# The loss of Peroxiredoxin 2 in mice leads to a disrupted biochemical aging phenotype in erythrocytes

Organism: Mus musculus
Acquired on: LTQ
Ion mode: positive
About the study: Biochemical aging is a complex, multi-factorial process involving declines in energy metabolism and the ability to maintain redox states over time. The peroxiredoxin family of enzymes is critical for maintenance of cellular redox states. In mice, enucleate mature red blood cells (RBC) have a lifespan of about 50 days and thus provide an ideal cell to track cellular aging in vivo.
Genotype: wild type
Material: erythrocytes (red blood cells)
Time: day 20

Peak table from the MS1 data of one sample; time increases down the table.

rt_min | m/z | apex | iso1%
5.25 | 740.2 | 7.8e3 | -
5.25 | 196.0 | 4.2e4 | -
5.25 | 832.1 | 3.9e4 | -
5.25 | 590.0 | 3.8e4 | -
5.25 | 365.3 | 3.4e4 | -
5.25 | 334.2 | 3.3e4 | -
5.25 | 310.2 | 2.6e4 | -
5.25 | 498.2 | 2.5e4 | -
5.25 | 785.4 | 2.4e4 | -
5.25 | 887.0 | 2.3e4 | -
5.25 | 557.3 | 1.9e4 | -
5.25 | 453.2 | 1.8e4 | -
5.25 | 496.2 | 1.7e4 | -
5.25 | 530.2 | 1.7e4 | -
5.25 | 737.4 | 1.6e4 | -
5.25 | 595.1 | 1.5e4 | -
5.25 | 487.4 | 1.5e4 | -
5.25 | 758.7 | 1.3e4 | -
5.25 | 761.2 | 1.3e4 | -
5.25 | 505.9 | 1.3e4 | -
5.25 | 518.4 | 1.1e4 | -
5.26 | 272.1 | 4.8e4 | -
5.26 | 439.1 | 4.7e4 | -
5.26 | 866.9 | 2.4e4 | -
5.26 | 738.5 | 1.8e4 | -
5.26 | 266.3 | 1.3e4 | -
5.26 | 524.3 | 1.1e4 | -
5.26 | 145.2 | 1.1e4 | -
5.26 | 618.2 | 8.2e3 | -
5.27 | 281.2 | 2.9e4 | -
5.27 | 850.4 | 2.4e4 | -
5.27 | 526.7 | 2.0e4 | -
5.27 | 502.1 | 1.6e4 | -
5.27 | 702.3 | 4.9e4 | -
5.27 | 267.3 | 4.6e4 | -
5.27 | 838.0 | 2.1e4 | -
5.27 | 824.7 | 2.0e4 | -
5.27 | 666.7 | 1.8e4 | -
5.27 | 613.0 | 1.3e4 | -
5.27 | 689.5 | 1.1e4 | -
